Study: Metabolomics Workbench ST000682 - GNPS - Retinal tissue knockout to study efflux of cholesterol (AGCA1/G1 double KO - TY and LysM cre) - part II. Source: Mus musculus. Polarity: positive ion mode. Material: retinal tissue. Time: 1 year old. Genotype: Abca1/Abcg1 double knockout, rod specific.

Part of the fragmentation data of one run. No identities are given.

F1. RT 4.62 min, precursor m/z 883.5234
{[883.5232, 1000]; [695.5038, 785]; [698.5130, 684]; [696.5088, 194]; [697.5101, 178]; [385.2741, 37]}

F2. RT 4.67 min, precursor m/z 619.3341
{[509.1855, 1000]; [223.0527, 267]; [453.1219, 222]; [397.0648, 69]; [241.0639, 52]; [279.1169, 48]}

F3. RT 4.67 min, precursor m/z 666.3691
{[509.1871, 1000]; [666.3675, 635]; [621.3048, 259]; [453.1240, 202]; [223.0521, 187]; [397.0622, 65]; [279.1156, 37]; [241.0636, 33]}

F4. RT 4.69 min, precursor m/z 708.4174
{[708.4156, 1000]; [88.1134, 156]; [679.3665, 129]; [706.1560, 15]; [706.3839, 11]; [691.3654, 8]; [621.3115, 7]}

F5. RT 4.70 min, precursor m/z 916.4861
{[621.3099, 1000]; [708.4143, 585]; [638.3365, 334]; [719.2826, 69]; [565.2472, 64]; [509.1836, 47]; [503.1859, 36]}

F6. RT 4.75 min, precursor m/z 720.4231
{[643.2950, 1000]; [720.4174, 517]; [621.3156, 65]}

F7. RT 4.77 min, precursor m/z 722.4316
{[722.4296, 1000]; [621.3119, 334]; [102.1288, 163]; [509.1865, 148]; [453.1227, 73]; [565.2462, 50]; [223.0524, 41]; [279.1151, 32]; [433.1540, 22]; [397.0608, 18]; [271.2061, 16]; [335.1785, 14]; [101.1078, 12]}

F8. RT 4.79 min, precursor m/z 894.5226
{[695.5056, 1000]; [880.5099, 182]; [894.5250, 125]}

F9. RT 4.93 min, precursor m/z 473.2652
{[366.2635, 1000]; [473.2614, 609]; [59.0628, 459]; [366.3766, 353]; [279.0956, 240]; [284.2910, 127]; [219.0648, 81]; [366.2276, 65]; [349.3074, 64]; [417.1774, 62]; [417.1659, 61]; [413.2701, 59]; [366.3539, 49]; [366.1843, 47]}

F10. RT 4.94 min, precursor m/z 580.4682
{[580.4730, 1000]; [302.1446, 775]; [301.1410, 758]; [366.2641, 600]; [473.2668, 576]; [473.3373, 532]; [413.3065, 432]; [59.0621, 370]; [366.3737, 273]; [133.0653, 208]; [417.1608, 125]; [473.4050, 123]; [279.0918, 107]; [366.1295, 76]}

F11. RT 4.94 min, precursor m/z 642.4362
{[625.4157, 1000]; [642.4342, 648]; [580.4714, 590]; [301.1402, 398]; [302.1454, 398]; [413.3062, 307]; [580.4094, 252]; [473.2668, 219]; [366.2628, 168]; [473.3419, 150]; [580.5323, 118]; [105.0718, 73]; [505.3507, 71]; [580.3128, 69]}

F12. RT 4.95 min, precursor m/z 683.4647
{[625.4119, 1000]; [683.4619, 955]; [642.4357, 549]; [580.4684, 341]; [59.0630, 189]; [623.3151, 141]; [413.3099, 141]; [302.1436, 137]; [301.1437, 125]; [473.2660, 84]; [505.3591, 75]; [473.3371, 73]; [385.2981, 62]; [366.2601, 57]}

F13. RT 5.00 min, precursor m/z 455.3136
{[455.3130, 1000]; [337.2105, 175]; [414.2697, 170]; [313.1468, 23]; [59.0623, 18]; [413.2644, 15]; [337.1610, 15]; [279.0900, 14]; [354.3741, 12]; [315.1630, 11]; [337.1077, 11]; [337.3142, 11]; [329.1745, 8]; [205.0859, 7]}

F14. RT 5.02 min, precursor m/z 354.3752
{[301.1413, 1000]; [149.0227, 278]; [354.3717, 278]}

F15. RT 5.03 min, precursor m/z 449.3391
{[59.0628, 1000]; [413.2678, 904]; [449.3398, 334]; [391.2885, 81]; [149.0220, 68]; [301.1419, 56]}

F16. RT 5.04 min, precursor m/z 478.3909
{[88.1126, 1000]; [413.2646, 930]; [449.3393, 412]; [478.3865, 226]; [391.2850, 84]; [301.1384, 60]}

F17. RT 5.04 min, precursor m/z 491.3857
{[413.2661, 1000]; [449.3356, 574]; [478.3909, 458]; [59.0624, 443]; [491.3892, 241]; [391.2854, 178]; [412.3832, 57]; [395.3844, 48]; [478.2989, 44]; [478.2025, 35]; [419.3148, 35]; [279.1549, 33]; [301.1349, 33]; [149.0210, 30]}

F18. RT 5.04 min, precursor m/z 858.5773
{[858.5670, 1000]; [673.5170, 301]; [301.1404, 107]; [413.2645, 63]; [59.0627, 49]; [478.3875, 35]; [449.3382, 33]; [491.3836, 25]; [579.2979, 11]; [579.4614, 10]}

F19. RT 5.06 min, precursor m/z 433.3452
{[352.3568, 1000]; [149.0237, 654]; [71.0869, 370]; [85.1012, 210]; [57.0723, 199]; [275.1654, 119]; [127.1503, 74]; [141.1620, 73]; [289.1866, 73]; [352.2374, 60]; [293.1788, 59]; [307.1932, 50]; [371.2551, 44]; [119.0875, 42]}

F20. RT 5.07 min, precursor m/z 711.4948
{[675.5449, 1000]; [697.5278, 231]; [184.0721, 230]; [59.0625, 53]; [670.4808, 52]; [519.3712, 40]; [653.4351, 35]}

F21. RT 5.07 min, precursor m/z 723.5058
{[711.5096, 1000]; [675.5440, 872]; [184.0735, 262]; [697.5305, 182]; [653.4407, 47]; [638.4584, 42]; [185.0775, 34]; [675.4343, 33]; [670.4720, 30]}

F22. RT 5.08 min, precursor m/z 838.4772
{[817.5508, 1000]; [822.5184, 846]; [688.3964, 756]; [723.5374, 496]; [339.2877, 412]; [385.2714, 381]; [632.3310, 278]; [744.4595, 218]; [576.2742, 213]; [711.5139, 202]; [675.5474, 175]; [821.5273, 134]; [219.1740, 88]; [470.2304, 79]}

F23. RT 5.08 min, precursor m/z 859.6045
{[817.5503, 1000]; [822.5117, 948]; [674.5229, 887]; [688.3947, 724]; [339.2895, 705]; [838.5456, 594]; [385.2752, 541]; [723.5433, 439]; [632.3323, 251]; [744.4585, 208]; [821.5375, 192]; [59.0619, 182]; [838.5901, 166]; [711.5125, 147]}

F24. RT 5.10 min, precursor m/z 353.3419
{[69.0719, 1000]; [74.0992, 118]; [127.0903, 116]; [159.0132, 69]; [149.0215, 67]; [195.0214, 38]; [84.0817, 38]; [75.0998, 36]}

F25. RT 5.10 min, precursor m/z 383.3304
{[353.3522, 1000]; [383.3339, 869]; [301.1432, 355]; [353.1657, 119]; [135.1203, 55]; [261.1196, 50]; [366.3751, 47]; [353.1974, 46]; [353.2205, 35]; [353.2479, 35]; [285.2776, 34]}

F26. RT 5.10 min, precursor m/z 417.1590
{[383.3310, 1000]; [353.3534, 536]; [417.1569, 410]; [301.1412, 274]; [353.2597, 73]; [353.3140, 65]; [157.0886, 63]; [147.1178, 61]; [361.0932, 51]; [229.0072, 43]; [383.3811, 41]; [149.1378, 40]; [261.1413, 39]; [57.0695, 38]}

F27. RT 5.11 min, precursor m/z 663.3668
{[417.1586, 1000]; [383.3322, 852]; [59.0628, 468]; [353.3542, 372]; [487.2389, 268]; [520.4256, 168]; [417.1862, 153]; [503.3321, 141]; [229.0010, 109]; [301.1496, 95]; [487.2725, 89]; [417.3764, 82]; [361.1110, 81]; [301.1339, 81]}

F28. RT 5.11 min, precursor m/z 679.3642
{[679.3650, 1000]; [184.0734, 462]; [59.0633, 100]; [185.0755, 37]; [663.4778, 30]; [663.3657, 15]; [417.1604, 15]}

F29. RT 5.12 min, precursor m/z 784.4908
{[702.5567, 1000]; [679.3652, 468]; [722.5383, 375]; [679.5098, 337]; [678.5070, 301]; [184.0737, 276]; [722.4359, 123]; [643.4717, 83]; [679.5562, 44]; [599.5049, 39]; [722.6211, 32]; [185.0764, 31]}

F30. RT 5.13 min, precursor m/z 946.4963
{[876.5577, 1000]; [184.0736, 165]; [946.5007, 156]; [531.2197, 51]}

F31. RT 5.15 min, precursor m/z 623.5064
{[621.3105, 1000]; [340.3580, 399]; [623.5024, 385]; [509.1844, 247]; [565.2512, 154]; [453.1225, 68]; [223.0538, 63]; [335.1770, 55]; [279.1147, 52]; [621.4146, 51]; [271.2074, 36]}

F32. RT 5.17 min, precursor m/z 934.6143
{[623.5040, 1000]; [695.5049, 833]; [880.5109, 828]; [852.5576, 680]; [876.5587, 213]; [900.5681, 207]; [883.5302, 117]; [749.4231, 74]; [693.3589, 31]}

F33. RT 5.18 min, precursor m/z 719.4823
{[219.1739, 1000]; [702.4512, 546]; [719.4737, 531]; [184.0717, 183]; [496.2907, 98]; [441.2988, 47]; [301.1486, 39]; [497.2758, 37]}

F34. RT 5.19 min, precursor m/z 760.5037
{[702.5629, 1000]; [184.0725, 609]; [760.4984, 438]; [719.4660, 281]; [702.4493, 180]; [619.4711, 170]; [219.1735, 159]; [719.5715, 133]; [701.5630, 62]; [575.5043, 49]; [185.0756, 44]}

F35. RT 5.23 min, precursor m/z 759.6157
{[723.5428, 1000]; [599.5064, 409]; [664.4711, 293]; [540.4750, 225]; [701.5545, 160]; [184.0732, 56]}

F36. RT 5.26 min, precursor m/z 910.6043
{[725.5444, 1000]; [723.5369, 959]; [908.5480, 527]; [724.5396, 134]; [852.5561, 102]; [385.2734, 39]}

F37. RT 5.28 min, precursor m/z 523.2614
{[301.1419, 1000]; [523.2619, 327]; [159.0800, 249]; [159.0211, 42]; [215.0833, 38]; [131.0879, 38]; [149.0240, 33]; [219.1759, 30]}

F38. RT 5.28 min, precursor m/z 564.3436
{[301.1410, 1000]; [523.2625, 581]; [159.0809, 298]; [564.3456, 285]; [219.1753, 153]; [346.1765, 76]; [215.0844, 68]; [159.0213, 65]; [260.1641, 51]; [253.1237, 51]; [131.0848, 40]}

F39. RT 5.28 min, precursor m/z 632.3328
{[301.1419, 1000]; [523.2640, 743]; [564.3447, 591]; [219.1746, 314]; [159.0811, 257]; [346.1764, 213]; [163.1125, 122]; [215.0880, 80]; [632.3282, 72]; [260.1629, 69]; [547.3940, 62]; [253.1204, 54]; [564.4279, 48]; [159.0203, 42]}

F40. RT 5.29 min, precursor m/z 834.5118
{[834.5186, 1000]; [828.5574, 652]; [649.5208, 473]; [693.4898, 465]; [184.0739, 99]; [523.2618, 20]}

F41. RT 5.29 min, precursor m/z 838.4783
{[834.5203, 1000]; [838.4814, 805]; [649.5221, 706]; [693.4911, 680]; [828.5560, 301]; [780.5469, 48]}

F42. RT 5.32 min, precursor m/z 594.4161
{[352.3571, 1000]; [447.3489, 550]; [149.0230, 475]; [417.1580, 447]; [577.3875, 85]; [594.4162, 83]; [443.3063, 70]; [235.1666, 69]; [400.3541, 52]; [119.0846, 51]; [443.3304, 50]; [352.2431, 49]; [335.1940, 45]; [167.0351, 44]}

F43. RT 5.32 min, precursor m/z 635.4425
{[352.3589, 1000]; [447.3445, 469]; [594.4470, 420]; [417.1609, 342]; [635.4513, 246]; [149.0208, 199]; [427.3257, 181]; [594.4021, 101]; [59.0622, 89]; [417.2500, 77]; [307.1996, 73]; [235.1720, 68]; [447.3813, 67]; [443.3240, 66]}

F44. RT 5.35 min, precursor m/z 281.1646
{[151.0282, 1000]; [149.0225, 859]; [150.0260, 672]; [207.0922, 134]; [122.0325, 85]; [121.0285, 67]; [206.0878, 64]; [123.0338, 50]; [205.0922, 49]}

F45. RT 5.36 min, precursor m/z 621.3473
{[621.3427, 1000]; [413.2671, 354]; [391.2823, 105]; [149.0235, 105]; [509.1846, 53]; [565.2545, 50]; [415.1813, 33]; [301.1424, 22]; [453.1223, 18]; [225.0677, 17]; [279.1596, 17]; [335.1801, 15]; [229.0977, 14]; [223.0498, 14]}

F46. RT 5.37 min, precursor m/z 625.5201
{[621.3438, 1000]; [625.5216, 429]; [413.2646, 175]; [509.1889, 75]; [391.2854, 49]; [565.2514, 48]; [415.1808, 46]; [339.2888, 42]}

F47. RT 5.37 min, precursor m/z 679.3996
{[621.3436, 1000]; [625.5204, 648]; [653.4410, 621]; [59.0624, 282]; [413.2674, 116]; [509.1833, 60]; [339.2897, 58]; [415.1826, 37]; [565.2480, 31]; [391.2808, 30]}

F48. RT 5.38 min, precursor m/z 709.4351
{[689.5618, 1000]; [184.0732, 464]; [709.4312, 271]; [679.3608, 201]; [621.3479, 49]; [625.5203, 31]}

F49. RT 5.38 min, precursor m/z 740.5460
{[728.5253, 1000]; [184.0733, 307]; [689.5553, 215]; [740.5480, 210]; [709.4336, 90]}

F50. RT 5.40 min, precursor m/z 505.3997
{[429.3731, 1000]; [165.0907, 196]; [59.0627, 103]; [505.4025, 67]; [163.1103, 36]; [205.1227, 35]}

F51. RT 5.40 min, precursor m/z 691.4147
{[429.3734, 1000]; [413.2649, 311]; [184.0731, 209]; [505.4213, 182]; [301.1414, 111]; [691.4160, 101]; [165.0917, 77]; [185.0755, 63]}

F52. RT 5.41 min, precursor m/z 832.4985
{[754.5391, 1000]; [575.5027, 335]; [832.4996, 309]; [184.0734, 109]; [691.5668, 53]; [764.5306, 47]; [750.5336, 43]; [706.5297, 38]; [750.5007, 33]; [764.5638, 33]}

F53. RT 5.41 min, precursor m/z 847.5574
{[754.5361, 1000]; [832.5131, 448]; [575.5029, 280]; [847.5649, 170]; [750.5151, 57]; [764.5245, 50]; [184.0734, 49]; [691.5750, 47]; [691.4764, 35]; [706.5403, 32]; [764.5608, 32]; [219.1754, 31]}

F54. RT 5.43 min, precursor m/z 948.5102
{[725.5535, 1000]; [932.5434, 733]; [910.5610, 186]; [948.5188, 159]; [747.5305, 93]; [533.2329, 71]; [207.9983, 35]}

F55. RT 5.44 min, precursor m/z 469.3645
{[301.1443, 1000]; [469.3589, 194]; [203.1260, 118]; [410.4090, 100]; [445.3521, 80]; [204.1291, 56]; [428.3801, 53]; [427.3728, 38]; [445.2895, 33]; [427.3425, 32]}

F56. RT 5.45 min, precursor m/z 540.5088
{[301.1421, 1000]; [165.0907, 647]; [469.3452, 360]; [463.3686, 205]; [469.3757, 195]; [211.0959, 192]; [498.4144, 187]; [540.5016, 174]; [463.3965, 147]; [203.1294, 131]; [445.3835, 105]; [59.0620, 85]; [523.4677, 83]; [253.1104, 72]}

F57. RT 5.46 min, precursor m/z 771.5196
{[730.5404, 1000]; [184.0729, 354]; [721.5897, 201]; [599.5046, 32]}

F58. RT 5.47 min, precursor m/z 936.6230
{[878.5710, 1000]; [900.5567, 293]; [936.6260, 269]; [717.4898, 111]; [841.4827, 84]; [184.0735, 84]}

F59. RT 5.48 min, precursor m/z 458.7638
{[367.1906, 1000]; [367.2111, 681]; [125.0001, 115]; [163.0218, 108]; [209.0554, 81]; [86.0979, 61]; [163.0113, 48]}

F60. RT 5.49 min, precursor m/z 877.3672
{[675.5357, 1000]; [860.5378, 971]; [367.1935, 145]; [184.0729, 134]; [550.3303, 128]}

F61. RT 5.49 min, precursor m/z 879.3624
{[184.0731, 1000]; [185.0750, 302]; [876.7729, 295]; [124.9998, 92]; [184.8565, 61]; [569.3453, 58]; [184.9634, 44]; [568.3394, 44]; [551.3329, 42]; [86.0972, 40]; [550.3299, 39]; [675.5407, 33]; [860.5508, 32]}

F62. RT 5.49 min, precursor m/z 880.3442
{[184.0735, 1000]; [185.0761, 344]; [186.0781, 128]; [695.5095, 110]; [877.7747, 104]; [125.0001, 49]}

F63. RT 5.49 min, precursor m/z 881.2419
{[184.0737, 1000]; [185.0767, 329]; [186.0781, 172]; [696.5085, 113]; [878.7650, 55]; [695.5089, 31]}

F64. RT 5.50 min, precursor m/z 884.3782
{[881.5808, 1000]; [699.5341, 425]; [184.0735, 158]; [880.5751, 86]; [185.0763, 57]; [186.0777, 33]}

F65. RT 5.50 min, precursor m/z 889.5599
{[699.5353, 1000]; [881.5800, 841]; [884.5531, 749]; [878.5718, 574]; [184.0729, 123]; [880.5729, 82]; [841.4847, 69]; [879.5715, 66]; [717.4866, 65]}

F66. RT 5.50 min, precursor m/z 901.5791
{[842.4827, 1000]; [718.4893, 995]; [878.5749, 544]; [881.5815, 441]; [884.5513, 427]; [699.5371, 405]; [717.4821, 258]; [841.4774, 179]; [879.5768, 75]; [696.5079, 54]; [898.6798, 54]; [184.0743, 52]; [880.5756, 50]}

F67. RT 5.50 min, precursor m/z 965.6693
{[901.5585, 1000]; [718.4910, 299]; [842.4848, 225]; [878.5703, 179]; [717.4872, 38]; [900.5562, 35]}

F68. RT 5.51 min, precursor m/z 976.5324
{[901.5559, 1000]; [976.5392, 838]; [878.5704, 389]; [718.4833, 272]; [842.4819, 205]; [916.5244, 42]; [900.5578, 35]; [184.0726, 34]; [717.4822, 31]}

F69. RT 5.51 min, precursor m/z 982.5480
{[976.5390, 1000]; [901.5551, 475]; [982.5457, 378]; [900.5458, 312]; [878.5712, 187]; [718.4857, 89]; [842.4857, 83]; [916.5190, 69]; [717.4861, 49]; [841.4836, 47]; [550.3307, 38]; [648.2956, 30]}

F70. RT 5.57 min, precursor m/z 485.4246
{[59.0628, 1000]; [468.3061, 45]}

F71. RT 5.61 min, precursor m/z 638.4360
{[551.3288, 1000]; [621.3122, 885]; [439.2048, 576]; [495.2656, 438]; [609.3787, 405]; [383.1436, 168]; [638.4392, 151]; [509.1863, 147]; [565.2510, 115]; [568.3566, 91]; [327.0797, 86]; [335.1827, 47]; [88.1132, 44]; [453.1257, 35]}

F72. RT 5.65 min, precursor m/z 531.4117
{[531.4073, 1000]; [273.1970, 230]; [486.4384, 227]; [345.2087, 173]; [105.0005, 135]; [469.4023, 126]; [57.0721, 105]; [83.0897, 95]; [486.4184, 90]; [253.2981, 74]; [99.1182, 69]; [123.0225, 52]; [486.3762, 51]; [486.4596, 51]}

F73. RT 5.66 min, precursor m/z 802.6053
{[219.1740, 1000]; [220.1764, 892]; [785.5289, 661]; [729.4687, 195]; [220.0287, 83]; [203.1425, 82]; [799.9988, 63]; [784.5312, 46]; [673.4036, 41]; [219.7940, 40]; [567.3620, 39]; [221.1555, 36]; [204.1465, 32]}

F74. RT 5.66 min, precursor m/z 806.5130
{[219.1739, 1000]; [220.1771, 537]; [184.0728, 385]; [185.0755, 61]; [802.5538, 57]; [203.1424, 53]}

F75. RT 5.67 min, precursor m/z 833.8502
{[806.5544, 1000]; [822.4814, 636]; [184.0724, 149]; [806.4855, 59]; [185.0760, 33]}

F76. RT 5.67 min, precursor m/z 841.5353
{[806.5516, 1000]; [833.5770, 915]; [822.4778, 612]; [841.5359, 406]; [700.5187, 180]; [184.0732, 158]; [698.5108, 85]; [185.0755, 43]; [186.0777, 34]}

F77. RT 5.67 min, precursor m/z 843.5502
{[806.5590, 1000]; [833.5814, 921]; [841.5399, 640]; [822.4797, 598]; [59.0631, 513]; [700.5149, 453]; [698.5119, 148]; [699.5165, 99]; [840.8969, 54]; [184.0728, 45]}

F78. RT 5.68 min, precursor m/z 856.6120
{[843.5828, 1000]; [184.0723, 284]; [806.5439, 81]; [833.5760, 66]; [841.5386, 42]; [822.4811, 35]}

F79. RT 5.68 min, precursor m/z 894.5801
{[858.5064, 1000]; [717.4862, 330]; [894.5750, 213]; [836.5261, 154]; [815.4588, 153]; [695.5035, 146]; [856.5843, 141]}

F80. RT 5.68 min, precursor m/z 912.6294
{[858.5052, 1000]; [695.5027, 404]; [727.5614, 361]; [894.5754, 360]; [836.5228, 346]; [717.4835, 308]; [854.5667, 197]; [856.5825, 136]; [815.4680, 97]; [726.5534, 46]; [843.5764, 33]}

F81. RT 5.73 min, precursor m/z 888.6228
{[880.5881, 1000]; [830.5709, 873]; [184.0729, 213]; [703.5612, 74]; [695.5025, 35]}

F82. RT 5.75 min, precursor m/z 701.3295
{[184.0722, 1000]; [124.9999, 69]}

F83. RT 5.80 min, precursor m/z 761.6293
{[703.5767, 1000]; [597.4894, 436]; [738.5170, 418]; [184.0728, 309]; [311.2588, 36]}

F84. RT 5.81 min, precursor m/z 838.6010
{[653.5402, 1000]; [697.5180, 754]; [652.5386, 324]; [651.5346, 225]; [671.5059, 42]; [812.5284, 36]; [780.5564, 32]}

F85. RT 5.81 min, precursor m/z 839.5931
{[698.5225, 1000]; [654.5449, 506]; [653.5438, 186]; [652.5387, 180]; [697.5212, 135]}

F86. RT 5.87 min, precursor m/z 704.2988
{[184.0733, 1000]; [651.5367, 533]; [185.0762, 190]; [686.5670, 50]}

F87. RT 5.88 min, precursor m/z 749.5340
{[744.5541, 1000]; [730.5930, 878]; [184.0733, 369]; [577.5211, 300]}

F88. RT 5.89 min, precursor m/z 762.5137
{[762.5150, 1000]; [577.5190, 793]; [744.5546, 734]; [730.5929, 638]; [621.4890, 577]; [184.0727, 192]; [749.5812, 58]; [749.5236, 41]; [749.6216, 31]; [704.5890, 26]}

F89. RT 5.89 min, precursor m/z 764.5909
{[706.5406, 1000]; [762.5175, 316]; [184.0737, 244]; [621.4923, 224]; [577.5223, 221]; [623.5056, 162]; [744.5571, 153]; [730.5941, 136]}

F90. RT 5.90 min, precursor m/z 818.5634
{[647.5058, 1000]; [788.5279, 561]; [818.5675, 423]; [603.5350, 148]; [184.0725, 85]; [782.5696, 81]}

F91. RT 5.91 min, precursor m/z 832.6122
{[832.5999, 1000]; [718.5443, 241]; [184.0728, 231]}
